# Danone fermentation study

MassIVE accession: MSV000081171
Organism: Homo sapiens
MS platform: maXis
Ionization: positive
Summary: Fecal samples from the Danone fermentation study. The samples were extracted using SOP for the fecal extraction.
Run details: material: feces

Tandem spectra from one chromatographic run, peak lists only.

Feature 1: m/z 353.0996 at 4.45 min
{"m_z": [120.080, 123.046, 137.056, 192.074, 229.114, 237.117, 291.195, 294.127, 351.213, 353.098], "rel": [6, 6, 5, 7, 5, 5, 5, 5, 12, 100]}

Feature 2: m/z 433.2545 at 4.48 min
{"m_z": [195.134, 227.137, 249.071, 291.163, 319.190, 377.244, 413.120, 431.202, 431.237, 433.256], "rel": [22, 23, 19, 20, 18, 18, 17, 22, 50, 100]}

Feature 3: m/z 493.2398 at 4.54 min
{"m_z": [184.940, 238.108, 249.107, 267.015, 287.031, 309.186, 466.242, 491.256, 491.295, 493.241], "rel": [12, 10, 13, 11, 14, 11, 11, 11, 12, 100]}

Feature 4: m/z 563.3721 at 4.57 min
{"m_z": [151.074, 199.147, 292.029, 332.214, 337.102, 405.007, 447.283, 543.992, 561.341, 563.372], "rel": [3, 3, 2, 3, 5, 3, 3, 3, 8, 100]}

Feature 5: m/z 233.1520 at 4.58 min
{"m_z": [89.061, 112.970, 164.926, 189.037, 201.009, 209.069, 209.094, 221.073, 224.049, 233.151], "rel": [11, 19, 11, 14, 10, 15, 15, 15, 16, 100]}

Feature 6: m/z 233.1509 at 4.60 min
{"m_z": [105.032, 147.116, 153.046, 159.014, 166.062, 181.083, 209.069, 210.928, 215.021, 233.153], "rel": [60, 30, 25, 19, 22, 29, 25, 32, 38, 100]}

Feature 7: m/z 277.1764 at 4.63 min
{"m_z": [83.086, 123.084, 129.054, 195.047, 195.086, 210.091, 210.140, 247.117, 249.070, 275.272], "rel": [85, 100, 76, 91, 94, 88, 76, 79, 76, 88]}

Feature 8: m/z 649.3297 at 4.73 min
{"m_z": [107.084, 191.106, 333.205, 335.219, 336.223, 337.104, 338.108, 365.144, 532.636, 647.362], "rel": [1, 1, 1, 15, 4, 100, 21, 1, 1, 1]}

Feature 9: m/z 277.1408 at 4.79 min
{"m_z": [125.062, 134.072, 139.114, 165.085, 190.163, 221.198, 250.115, 265.074, 265.147, 277.143], "rel": [8, 7, 9, 7, 7, 7, 7, 9, 10, 100]}

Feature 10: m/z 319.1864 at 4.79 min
{"m_z": [150.062, 151.065, 151.990, 163.109, 218.161, 240.948, 282.005, 317.167, 317.208, 319.188], "rel": [12, 7, 8, 13, 7, 7, 7, 14, 10, 100]}

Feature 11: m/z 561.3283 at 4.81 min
{"m_z": [167.103, 213.108, 227.125, 267.156, 355.206, 369.227, 373.221, 401.218, 525.312, 543.315], "rel": [67, 68, 67, 75, 65, 72, 71, 100, 85, 76]}

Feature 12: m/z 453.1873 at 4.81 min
{"m_z": [210.870, 251.160, 267.168, 293.988, 337.968, 420.363, 450.308, 451.031, 451.265, 453.191], "rel": [11, 12, 13, 11, 11, 13, 11, 12, 11, 100]}

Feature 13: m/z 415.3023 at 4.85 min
{"m_z": [125.055, 135.088, 149.060, 189.043, 246.889, 271.226, 369.905, 379.262, 397.241, 415.304], "rel": [5, 6, 9, 5, 6, 6, 5, 6, 5, 100]}

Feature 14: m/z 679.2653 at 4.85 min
{"m_z": [269.974, 335.220, 337.105, 338.108, 339.106, 363.179, 365.138, 366.138, 367.141, 586.855], "rel": [2, 2, 39, 6, 3, 2, 100, 15, 9, 2]}

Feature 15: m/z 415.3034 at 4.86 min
{"m_z": [149.061, 176.074, 246.991, 260.158, 301.109, 337.030, 397.307, 413.263, 413.328, 415.301], "rel": [11, 4, 5, 6, 4, 4, 4, 8, 5, 100]}

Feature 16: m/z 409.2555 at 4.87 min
{"m_z": [99.083, 149.059, 211.173, 348.235, 371.258, 375.308, 387.970, 393.320, 395.202, 409.257], "rel": [14, 13, 9, 10, 8, 15, 10, 22, 13, 100]}

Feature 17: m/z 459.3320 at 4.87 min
{"m_z": [201.164, 227.130, 241.041, 258.129, 322.046, 400.203, 434.074, 435.077, 441.286, 459.330], "rel": [8, 9, 11, 8, 11, 10, 10, 10, 9, 100]}

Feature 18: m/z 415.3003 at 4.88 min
{"m_z": [149.057, 189.090, 223.099, 238.930, 297.115, 310.160, 357.275, 367.129, 413.284, 415.304], "rel": [13, 8, 5, 4, 5, 4, 5, 4, 7, 100]}

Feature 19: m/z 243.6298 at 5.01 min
{"m_z": [106.035, 175.029, 208.102, 209.158, 214.154, 223.055, 225.191, 228.081, 232.121, 241.123], "rel": [26, 23, 26, 16, 20, 24, 16, 25, 100, 57]}

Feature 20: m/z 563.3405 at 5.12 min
{"m_z": [134.063, 250.110, 327.079, 337.099, 421.219, 421.261, 448.266, 560.332, 561.340, 563.348], "rel": [12, 12, 14, 14, 13, 24, 18, 20, 98, 100]}

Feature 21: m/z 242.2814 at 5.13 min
{"m_z": [85.065, 95.085, 107.084, 137.135, 163.020, 188.990, 195.010, 223.935, 228.973, 242.283], "rel": [6, 6, 6, 5, 5, 5, 5, 8, 6, 100]}

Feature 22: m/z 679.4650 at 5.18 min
{"m_z": [322.161, 337.102, 338.105, 340.140, 365.136, 366.137, 367.142, 493.006, 677.438, 679.461], "rel": [2, 34, 12, 2, 100, 18, 2, 2, 4, 27]}

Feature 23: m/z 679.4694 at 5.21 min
{"m_z": [176.136, 337.105, 338.109, 339.116, 365.136, 366.135, 367.147, 368.142, 677.382, 677.432], "rel": [4, 74, 16, 3, 100, 18, 4, 6, 3, 3]}

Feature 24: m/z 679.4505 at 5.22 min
{"m_z": [337.104, 338.106, 339.115, 365.135, 366.138, 367.146, 677.324, 677.392, 677.439, 679.458], "rel": [53, 10, 4, 100, 22, 8, 4, 5, 4, 27]}

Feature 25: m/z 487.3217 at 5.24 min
{"m_z": [176.942, 228.869, 265.197, 324.985, 361.038, 441.491, 445.279, 467.135, 469.317, 487.325], "rel": [7, 7, 8, 9, 8, 8, 11, 8, 8, 100]}

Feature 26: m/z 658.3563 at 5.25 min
{"m_z": [139.113, 162.076, 325.274, 326.281, 337.102, 338.102, 339.112, 340.114, 347.224, 658.349], "rel": [10, 29, 100, 16, 16, 16, 32, 12, 15, 37]}

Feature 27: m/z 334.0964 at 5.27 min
{"m_z": [105.033, 106.036, 149.059, 150.063, 160.989, 179.001, 197.011, 215.022, 285.064, 334.096], "rel": [16, 1, 100, 14, 1, 3, 4, 6, 2, 35]}

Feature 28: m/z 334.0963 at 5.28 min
{"m_z": [105.033, 149.059, 150.063, 160.990, 179.001, 197.012, 215.023, 267.054, 285.065, 334.095], "rel": [16, 100, 13, 1, 2, 4, 5, 2, 2, 35]}

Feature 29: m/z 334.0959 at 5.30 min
{"m_z": [105.033, 106.038, 149.060, 150.063, 160.992, 179.001, 197.013, 215.022, 285.062, 334.096], "rel": [19, 1, 100, 19, 2, 4, 4, 5, 2, 41]}

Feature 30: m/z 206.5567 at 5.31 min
{"m_z": [105.033, 106.037, 160.986, 165.115, 166.098, 179.003, 195.011, 195.050, 197.012, 204.052], "rel": [100, 8, 7, 17, 11, 7, 9, 15, 35, 15]}

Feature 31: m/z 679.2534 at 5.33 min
{"m_z": [334.099, 337.105, 338.109, 365.064, 365.137, 365.231, 366.139, 367.126, 391.094, 677.441], "rel": [3, 48, 11, 2, 100, 2, 22, 4, 2, 3]}

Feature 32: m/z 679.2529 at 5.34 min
{"m_z": [149.058, 243.095, 337.103, 338.108, 339.124, 351.176, 365.136, 366.138, 367.139, 677.452], "rel": [2, 2, 44, 7, 1, 1, 100, 21, 4, 2]}

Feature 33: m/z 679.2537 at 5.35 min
{"m_z": [243.101, 263.237, 337.105, 338.107, 365.134, 365.200, 366.140, 367.138, 677.377, 677.460], "rel": [2, 3, 64, 15, 100, 2, 23, 6, 2, 3]}

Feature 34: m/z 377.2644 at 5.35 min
{"m_z": [137.095, 145.102, 149.058, 163.151, 177.124, 233.828, 249.147, 267.146, 347.098, 377.265], "rel": [7, 7, 26, 6, 6, 8, 10, 11, 8, 100]}

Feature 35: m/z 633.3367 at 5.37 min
{"m_z": [149.058, 173.124, 227.176, 317.207, 319.223, 337.104, 338.105, 339.106, 488.962, 630.420], "rel": [4, 3, 4, 8, 21, 100, 15, 4, 4, 3]}

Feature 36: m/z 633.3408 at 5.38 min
{"m_z": [135.118, 149.065, 267.101, 319.225, 337.064, 337.103, 338.108, 339.111, 537.367, 631.417], "rel": [3, 4, 3, 12, 5, 100, 7, 7, 3, 6]}

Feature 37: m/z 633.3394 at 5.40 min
{"m_z": [98.069, 155.108, 161.097, 215.032, 274.986, 319.226, 337.105, 338.111, 365.138, 467.234], "rel": [4, 5, 4, 4, 4, 10, 100, 23, 7, 5]}

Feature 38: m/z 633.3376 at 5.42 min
{"m_z": [147.116, 319.228, 337.104, 338.104, 365.158, 459.431, 522.985, 597.082, 631.370, 631.417], "rel": [6, 14, 100, 14, 7, 5, 4, 4, 8, 5]}

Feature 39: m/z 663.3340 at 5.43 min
{"m_z": [145.089, 233.079, 335.169, 337.103, 338.108, 350.221, 475.226, 625.341, 656.353, 661.393], "rel": [8, 12, 8, 100, 14, 9, 11, 7, 7, 14]}

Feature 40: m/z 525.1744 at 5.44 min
{"m_z": [137.093, 139.095, 143.106, 185.079, 211.128, 215.116, 285.077, 433.066, 489.360, 525.169], "rel": [22, 11, 11, 15, 14, 11, 11, 13, 13, 100]}

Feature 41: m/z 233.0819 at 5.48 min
{"m_z": [105.029, 126.071, 190.960, 196.991, 197.009, 209.070, 210.106, 211.134, 215.024, 233.079], "rel": [11, 9, 6, 6, 8, 8, 7, 9, 12, 100]}

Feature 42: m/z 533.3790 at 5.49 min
{"m_z": [98.979, 183.018, 242.284, 306.215, 318.181, 368.152, 440.150, 447.281, 531.362, 533.385], "rel": [6, 6, 9, 7, 7, 8, 6, 7, 36, 100]}

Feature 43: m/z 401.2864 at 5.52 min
{"m_z": [163.051, 180.072, 187.840, 221.134, 225.123, 312.296, 339.220, 399.228, 399.310, 401.287], "rel": [4, 4, 4, 3, 3, 4, 4, 4, 4, 100]}

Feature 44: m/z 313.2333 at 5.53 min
{"m_z": [84.093, 97.066, 105.033, 149.060, 150.062, 225.064, 293.212, 294.218, 311.206, 313.233], "rel": [3, 3, 6, 93, 11, 2, 10, 4, 3, 100]}

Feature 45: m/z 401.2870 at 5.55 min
{"m_z": [154.936, 163.078, 164.082, 213.048, 216.026, 264.263, 334.175, 348.754, 399.263, 401.286], "rel": [2, 5, 2, 4, 2, 3, 3, 3, 3, 100]}

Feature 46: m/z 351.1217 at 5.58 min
{"m_z": [123.083, 149.129, 151.095, 175.109, 195.122, 331.260, 335.281, 349.182, 349.231, 351.119], "rel": [5, 6, 6, 9, 14, 6, 21, 6, 6, 100]}

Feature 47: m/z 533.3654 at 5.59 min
{"m_z": [217.054, 374.142, 415.269, 431.319, 451.238, 485.158, 530.350, 531.294, 531.365, 533.368], "rel": [1, 2, 1, 1, 1, 1, 2, 4, 18, 100]}

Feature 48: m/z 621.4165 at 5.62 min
{"m_z": [167.077, 187.117, 197.085, 297.138, 337.105, 338.081, 428.181, 452.267, 475.999, 621.417], "rel": [3, 2, 3, 3, 4, 3, 3, 3, 3, 100]}

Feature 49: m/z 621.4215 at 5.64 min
{"m_z": [105.034, 119.086, 259.026, 309.198, 335.190, 337.107, 451.238, 494.127, 540.006, 621.418], "rel": [3, 4, 3, 4, 3, 6, 3, 3, 3, 100]}

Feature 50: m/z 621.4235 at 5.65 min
{"m_z": [163.083, 177.127, 193.112, 196.993, 268.745, 337.107, 618.404, 619.376, 619.405, 621.417], "rel": [3, 3, 3, 4, 4, 8, 4, 5, 5, 100]}

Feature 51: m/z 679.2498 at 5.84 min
{"m_z": [335.223, 337.018, 337.104, 338.108, 339.111, 365.135, 366.139, 367.147, 677.358], "rel": [2, 1, 100, 19, 2, 80, 15, 2, 1]}

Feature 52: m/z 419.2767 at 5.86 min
{"m_z": [83.087, 149.059, 247.233, 253.087, 316.197, 328.968, 359.251, 417.219, 417.264, 419.278], "rel": [9, 15, 5, 11, 4, 4, 6, 5, 14, 100]}

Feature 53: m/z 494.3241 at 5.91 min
{"m_z": [149.130, 216.931, 273.236, 339.241, 339.288, 340.288, 476.315, 477.315, 492.354, 494.323], "rel": [8, 5, 6, 6, 70, 11, 11, 6, 5, 100]}

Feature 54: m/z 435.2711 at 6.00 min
{"m_z": [105.034, 199.116, 347.181, 348.186, 349.186, 365.137, 415.313, 417.271, 418.269, 435.265], "rel": [17, 17, 100, 28, 12, 12, 11, 12, 17, 39]}

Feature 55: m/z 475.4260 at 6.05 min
{"m_z": [84.081, 89.064, 99.080, 149.130, 197.793, 276.156, 301.261, 371.683, 473.037, 475.425], "rel": [16, 16, 21, 24, 13, 12, 12, 12, 18, 100]}

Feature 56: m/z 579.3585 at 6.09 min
{"m_z": [89.060, 124.082, 127.148, 133.088, 166.087, 177.114, 247.204, 276.160, 407.196, 579.357], "rel": [46, 35, 29, 63, 28, 40, 31, 34, 32, 100]}

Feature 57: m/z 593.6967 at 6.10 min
{"m_z": [89.059, 121.066, 133.086, 177.110, 221.142, 247.198, 355.228, 588.023, 591.359, 593.702], "rel": [43, 43, 54, 40, 26, 22, 33, 49, 23, 100]}

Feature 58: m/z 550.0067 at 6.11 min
{"m_z": [89.060, 121.064, 133.085, 177.111, 221.137, 232.131, 323.846, 544.672, 547.360, 548.368], "rel": [100, 58, 75, 91, 40, 37, 45, 46, 88, 45]}

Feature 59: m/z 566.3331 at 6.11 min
{"m_z": [89.061, 133.084, 144.077, 232.133, 451.224, 563.362, 563.998, 564.332, 564.361, 566.333], "rel": [22, 10, 31, 14, 17, 24, 17, 16, 17, 100]}

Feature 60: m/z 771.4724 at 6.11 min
{"m_z": [87.045, 89.060, 133.084, 177.111, 221.139, 247.205, 291.229, 768.980, 769.486, 771.464], "rel": [9, 19, 14, 7, 8, 8, 7, 42, 50, 100]}

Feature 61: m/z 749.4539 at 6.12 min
{"m_z": [89.059, 133.085, 221.137, 247.203, 265.165, 291.234, 738.460, 746.971, 747.475, 749.450], "rel": [8, 17, 4, 5, 5, 4, 4, 51, 51, 100]}

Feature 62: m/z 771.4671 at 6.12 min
{"m_z": [89.059, 133.085, 177.115, 221.138, 247.205, 595.332, 760.970, 768.986, 769.486, 771.464], "rel": [14, 13, 6, 4, 5, 4, 5, 39, 60, 100]}

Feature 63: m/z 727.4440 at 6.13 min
{"m_z": [89.060, 133.086, 177.114, 221.138, 247.208, 291.231, 716.947, 724.953, 725.461, 727.435], "rel": [11, 10, 11, 10, 8, 5, 5, 44, 30, 100]}

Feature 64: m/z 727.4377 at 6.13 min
{"m_z": [89.060, 133.085, 177.111, 221.140, 243.150, 291.233, 716.444, 724.961, 725.461, 727.435], "rel": [8, 8, 9, 5, 4, 5, 6, 51, 42, 100]}

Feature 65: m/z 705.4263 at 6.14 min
{"m_z": [89.060, 133.084, 177.112, 247.205, 365.135, 366.140, 702.412, 702.945, 703.447, 705.425], "rel": [7, 11, 5, 3, 49, 11, 3, 34, 28, 100]}

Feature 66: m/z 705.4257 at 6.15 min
{"m_z": [89.060, 133.084, 177.113, 221.143, 365.137, 366.141, 694.433, 702.945, 703.444, 705.424], "rel": [5, 9, 5, 4, 30, 5, 6, 43, 27, 100]}

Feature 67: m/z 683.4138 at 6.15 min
{"m_z": [89.061, 133.084, 177.111, 365.134, 366.138, 672.418, 672.921, 680.936, 681.437, 683.412], "rel": [8, 7, 7, 11, 10, 7, 7, 25, 25, 100]}

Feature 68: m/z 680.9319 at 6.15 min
{"m_z": [89.060, 133.086, 337.104, 338.107, 365.136, 366.140, 677.414, 678.457, 678.948, 680.932], "rel": [13, 14, 43, 8, 100, 26, 7, 8, 8, 41]}

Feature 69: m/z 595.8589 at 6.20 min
{"m_z": [89.060, 133.086, 165.091, 177.111, 199.129, 291.232, 592.873, 593.384, 593.868, 595.859], "rel": [10, 12, 7, 6, 7, 8, 20, 22, 5, 100]}

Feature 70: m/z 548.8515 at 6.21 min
{"m_z": [85.099, 89.062, 133.086, 177.112, 337.100, 451.230, 477.266, 540.341, 540.839, 548.847], "rel": [26, 64, 100, 55, 28, 39, 36, 97, 30, 65]}

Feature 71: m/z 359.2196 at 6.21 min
{"m_z": [81.073, 104.931, 105.034, 149.022, 149.135, 151.077, 163.074, 164.077, 334.306, 359.216], "rel": [15, 9, 44, 9, 9, 11, 100, 23, 9, 71]}

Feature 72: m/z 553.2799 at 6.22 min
{"m_z": [89.059, 133.087, 177.114, 435.225, 453.263, 509.259, 551.257, 551.332, 551.650, 553.281], "rel": [4, 9, 7, 5, 4, 5, 7, 63, 4, 100]}

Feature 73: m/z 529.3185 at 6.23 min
{"m_z": [85.103, 133.086, 165.089, 168.112, 177.112, 473.350, 526.835, 527.295, 527.341, 529.323], "rel": [9, 16, 10, 10, 12, 9, 11, 9, 12, 100]}

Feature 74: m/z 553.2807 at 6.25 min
{"m_z": [89.059, 166.095, 177.111, 421.208, 453.263, 465.231, 509.261, 551.256, 551.336, 553.283], "rel": [6, 4, 6, 4, 4, 3, 7, 4, 19, 100]}

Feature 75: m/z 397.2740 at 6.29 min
{"m_z": [121.103, 123.112, 135.078, 139.081, 253.195, 257.086, 266.258, 285.226, 301.212, 397.274], "rel": [6, 5, 6, 9, 6, 5, 6, 5, 6, 100]}

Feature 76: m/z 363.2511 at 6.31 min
{"m_z": [91.068, 105.032, 135.029, 163.076, 221.043, 243.113, 323.262, 361.227, 361.266, 363.252], "rel": [3, 3, 4, 4, 3, 3, 3, 4, 5, 100]}

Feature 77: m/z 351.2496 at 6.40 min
{"m_z": [76.076, 86.107, 94.031, 107.085, 121.107, 157.050, 177.009, 315.262, 349.274, 351.251], "rel": [5, 4, 7, 4, 4, 5, 5, 5, 11, 100]}

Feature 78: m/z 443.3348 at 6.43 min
{"m_z": [85.098, 89.063, 113.130, 133.080, 144.077, 166.093, 375.196, 414.280, 441.319, 443.334], "rel": [1, 1, 1, 2, 1, 2, 1, 1, 15, 100]}

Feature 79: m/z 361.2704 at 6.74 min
{"m_z": [85.105, 105.035, 109.031, 119.084, 163.075, 221.125, 234.163, 234.190, 303.275, 361.270], "rel": [3, 5, 3, 12, 25, 4, 3, 3, 3, 100]}

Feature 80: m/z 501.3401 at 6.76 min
{"m_z": [117.095, 175.131, 198.126, 253.069, 396.982, 443.331, 444.335, 498.364, 499.368, 501.338], "rel": [1, 1, 1, 1, 1, 5, 2, 2, 7, 100]}

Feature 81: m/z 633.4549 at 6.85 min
{"m_z": [133.099, 337.108, 338.103, 404.726, 563.658, 630.231, 630.476, 630.914, 631.421, 633.453], "rel": [1, 5, 2, 2, 2, 10, 2, 2, 4, 100]}

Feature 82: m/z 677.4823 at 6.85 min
{"m_z": [227.124, 337.102, 338.110, 355.272, 359.219, 361.235, 365.134, 366.143, 675.456, 677.480], "rel": [3, 21, 4, 3, 3, 4, 40, 6, 4, 100]}

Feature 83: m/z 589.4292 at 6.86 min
{"m_z": [217.207, 409.351, 531.392, 569.463, 570.400, 573.471, 586.488, 587.359, 587.393, 589.428], "rel": [2, 2, 3, 2, 2, 2, 2, 4, 4, 100]}

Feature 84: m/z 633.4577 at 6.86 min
{"m_z": [125.095, 311.261, 323.187, 402.014, 410.134, 615.421, 630.240, 631.122, 631.433, 633.455], "rel": [2, 2, 2, 2, 2, 3, 5, 2, 5, 100]}

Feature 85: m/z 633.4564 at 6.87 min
{"m_z": [329.234, 337.110, 410.115, 425.275, 630.238, 630.279, 630.507, 631.250, 631.453, 633.455], "rel": [2, 2, 2, 2, 7, 2, 2, 4, 3, 100]}

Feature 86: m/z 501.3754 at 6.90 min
{"m_z": [117.089, 232.139, 300.301, 306.079, 425.368, 498.337, 498.380, 499.375, 499.487, 501.374], "rel": [1, 1, 1, 1, 1, 1, 3, 57, 1, 100]}

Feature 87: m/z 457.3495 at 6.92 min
{"m_z": [149.130, 161.129, 163.148, 188.107, 189.164, 439.369, 441.322, 441.371, 455.344, 457.349], "rel": [1, 2, 2, 2, 3, 2, 2, 1, 4, 100]}

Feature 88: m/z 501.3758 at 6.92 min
{"m_z": [80.987, 85.101, 91.055, 131.090, 173.112, 443.321, 493.336, 498.363, 499.373, 501.376], "rel": [1, 1, 1, 1, 1, 1, 1, 1, 29, 100]}

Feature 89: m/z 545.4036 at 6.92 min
{"m_z": [141.126, 149.136, 165.057, 165.095, 227.131, 228.132, 337.102, 525.374, 543.368, 545.403], "rel": [2, 2, 2, 2, 2, 1, 3, 2, 3, 100]}

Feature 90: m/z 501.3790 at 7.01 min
{"m_z": [113.059, 119.085, 133.088, 347.343, 443.343, 498.317, 498.368, 499.277, 499.376, 501.379], "rel": [1, 1, 1, 1, 1, 1, 2, 2, 27, 100]}

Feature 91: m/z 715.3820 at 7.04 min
{"m_z": [89.060, 121.103, 337.104, 338.110, 339.106, 401.268, 615.424, 616.426, 713.439, 713.491], "rel": [7, 3, 100, 25, 3, 8, 12, 4, 3, 3]}

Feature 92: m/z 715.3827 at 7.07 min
{"m_z": [337.105, 338.108, 339.116, 401.265, 402.268, 615.420], "rel": [100, 16, 2, 12, 2, 2]}

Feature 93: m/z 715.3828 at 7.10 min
{"m_z": [337.006, 337.104, 338.109, 339.109, 401.264, 402.268, 615.416, 713.453], "rel": [2, 100, 20, 4, 10, 3, 2, 2]}

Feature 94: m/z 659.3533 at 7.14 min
{"m_z": [240.180, 327.236, 337.043, 337.106, 338.105, 339.103, 345.239, 346.245, 469.325, 657.452], "rel": [5, 5, 5, 100, 10, 5, 47, 10, 5, 16]}

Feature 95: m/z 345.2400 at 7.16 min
{"m_z": [83.078, 105.036, 133.086, 151.098, 163.075, 164.079, 208.946, 247.154, 343.273, 345.239], "rel": [2, 5, 2, 2, 22, 8, 2, 2, 2, 100]}

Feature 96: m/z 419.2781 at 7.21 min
{"m_z": [89.057, 118.922, 123.113, 149.129, 156.050, 240.170, 311.116, 417.262, 417.299, 419.274], "rel": [11, 8, 8, 10, 9, 8, 8, 26, 90, 100]}

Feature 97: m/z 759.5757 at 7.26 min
{"m_z": [377.269, 379.278, 380.286, 401.270, 403.283, 404.244, 404.287, 405.279, 460.282, 757.481], "rel": [4, 32, 8, 2, 100, 3, 33, 2, 2, 3]}

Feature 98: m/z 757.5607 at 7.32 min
{"m_z": [377.266, 378.266, 379.278, 403.280, 404.286, 405.272, 406.305, 753.472, 754.486, 755.497], "rel": [22, 3, 1, 100, 28, 1, 1, 2, 2, 1]}

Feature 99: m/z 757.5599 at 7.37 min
{"m_z": [125.020, 377.219, 377.266, 378.269, 379.267, 399.251, 403.282, 404.285, 405.290, 754.524], "rel": [3, 4, 77, 13, 3, 3, 100, 29, 4, 3]}

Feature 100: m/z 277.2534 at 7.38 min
{"m_z": [83.084, 93.068, 95.048, 95.087, 113.129, 121.097, 135.112, 155.025, 237.183, 277.250], "rel": [6, 7, 32, 10, 5, 5, 4, 5, 5, 100]}
